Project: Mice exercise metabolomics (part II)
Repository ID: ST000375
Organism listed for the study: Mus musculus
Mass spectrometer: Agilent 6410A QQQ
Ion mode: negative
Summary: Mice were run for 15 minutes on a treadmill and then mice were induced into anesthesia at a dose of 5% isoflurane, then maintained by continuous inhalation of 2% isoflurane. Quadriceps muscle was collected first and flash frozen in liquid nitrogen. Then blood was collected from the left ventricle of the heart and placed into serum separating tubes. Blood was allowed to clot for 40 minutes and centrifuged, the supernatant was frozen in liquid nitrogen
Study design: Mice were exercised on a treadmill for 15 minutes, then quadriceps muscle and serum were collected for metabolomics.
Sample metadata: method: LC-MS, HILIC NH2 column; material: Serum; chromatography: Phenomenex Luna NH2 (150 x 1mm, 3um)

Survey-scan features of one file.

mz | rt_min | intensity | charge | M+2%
573.318 | 7.15 | 1.5e3 | - | -
124.998 | 7.16 | 6.6e3 | - | -
143.106 | 7.18 | 2.0e3 | - | -
528.231 | 7.20 | 3.4e3 | - | -
530.231 | 7.20 | 3.2e3 | 1 | -
129.083 | 7.25 | 1.4e3 | - | -
80.915 | 7.30 | 3.0e3 | - | -
208.066 | 7.30 | 1.5e3 | - | -
464.296 | 7.31 | 5.0e3 | - | -
292.983 | 7.33 | 2.7e3 | - | -
117.053 | 7.35 | 4.2e3 | - | -
157.120 | 7.35 | 2.6e3 | - | -
143.105 | 7.35 | 1.7e3 | - | -
176.038 | 7.36 | 1.9e3 | - | -
281.244 | 7.36 | 1.6e3 | - | -
465.300 | 7.36 | 1.6e3 | 1 | -
172.953 | 7.40 | 1.7e3 | - | -
199.166 | 7.40 | 1.3e3 | - | -
215.027 | 7.41 | 1.4e3 | - | -
177.030 | 7.45 | 1.3e3 | - | -
74.022 | 7.46 | 2.7e3 | - | -
343.026 | 7.46 | 2.3e3 | - | -
232.041 | 7.48 | 1.4e3 | - | -
256.233 | 7.48 | 1.4e3 | - | -
193.050 | 7.51 | 2.0e3 | - | -
176.037 | 7.53 | 1.9e3 | - | -
219.077 | 7.53 | 1.4e3 | - | -
184.094 | 7.54 | 2.5e3 | - | -
321.080 | 7.54 | 1.5e3 | - | -
195.807 | 7.56 | 1.7e3 | - | -
248.970 | 7.58 | 5.5e3 | - | -
134.890 | 7.58 | 3.1e3 | - | -
175.082 | 7.58 | 3.0e3 | - | -
956.975 | 7.59 | 5.1e3 | - | -
417.994 | 7.63 | 1.5e3 | - | -
184.095 | 7.64 | 2.4e3 | - | -
299.099 | 7.64 | 1.5e3 | - | -
126.002 | 7.66 | 6.5e3 | - | -
125.003 | 7.66 | 5.6e3 | - | -
264.103 | 7.66 | 1.9e3 | - | -
241.115 | 7.68 | 1.4e3 | - | -
281.246 | 7.71 | 1.4e3 | - | -
134.058 | 7.73 | 1.5e3 | - | -
128.035 | 7.74 | 5.7e3 | - | -
248.970 | 7.76 | 5.5e3 | - | -
109.038 | 7.76 | 1.8e3 | - | -
417.998 | 7.78 | 1.4e3 | - | -
197.805 | 7.83 | 1.9e3 | - | -
292.056 | 7.84 | 5.9e3 | - | -
439.056 | 7.84 | 1.3e3 | - | -
350.014 | 7.86 | 4.4e3 | 1 | 41
125.006 | 7.86 | 4.0e3 | - | -
248.040 | 7.86 | 1.4e3 | - | -
439.051 | 7.86 | 1.3e3 | - | -
328.961 | 7.88 | 1.8e3 | - | -
330.966 | 7.88 | 1.3e3 | - | -
409.968 | 7.89 | 1.6e3 | - | -
136.885 | 7.89 | 1.5e3 | - | -
283.263 | 7.91 | 3.0e3 | - | -
134.895 | 7.91 | 2.9e3 | - | -
179.052 | 7.91 | 2.1e3 | - | -
313.113 | 7.91 | 1.9e3 | - | -
409.972 | 7.91 | 1.4e3 | - | -
165.041 | 7.93 | 3.8e3 | - | -
407.972 | 7.93 | 2.2e3 | - | -
195.809 | 7.93 | 1.7e3 | - | -
386.920 | 7.93 | 1.4e3 | - | -
523.889 | 7.93 | 1.4e3 | - | -
157.121 | 7.94 | 2.3e3 | - | -
297.880 | 7.94 | 1.7e3 | - | -
193.053 | 7.94 | 1.6e3 | - | -
525.887 | 7.94 | 1.4e3 | - | -
208.070 | 7.94 | 1.3e3 | - | -
260.977 | 7.96 | 3.0e3 | - | -
320.932 | 7.96 | 2.2e3 | - | -
232.045 | 7.96 | 2.2e3 | - | -
239.923 | 7.96 | 1.8e3 | - | -
376.897 | 7.96 | 1.8e3 | - | -
434.853 | 7.96 | 1.6e3 | - | -
544.952 | 7.96 | 1.3e3 | - | -
357.837 | 7.98 | 3.5e3 | - | -
355.842 | 7.98 | 2.7e3 | - | -
318.936 | 7.98 | 2.5e3 | - | -
378.891 | 7.98 | 2.3e3 | - | -
583.846 | 7.98 | 1.7e3 | - | -
299.879 | 7.98 | 1.5e3 | - | -
415.796 | 7.98 | 1.3e3 | - | -
436.850 | 8.01 | 2.3e3 | - | -
359.834 | 8.01 | 1.6e3 | - | -
496.808 | 8.01 | 1.6e3 | - | -
154.879 | 8.01 | 1.5e3 | - | -
494.810 | 8.03 | 2.0e3 | - | -
167.042 | 8.04 | 5.5e3 | - | -
250.833 | 8.04 | 2.2e3 | - | -
376.894 | 8.04 | 1.8e3 | - | -
438.851 | 8.04 | 1.6e3 | - | -
342.914 | 8.04 | 1.5e3 | - | -
249.042 | 8.06 | 3.5e3 | - | -
225.001 | 8.06 | 2.9e3 | - | -
176.984 | 8.06 | 2.6e3 | - | -
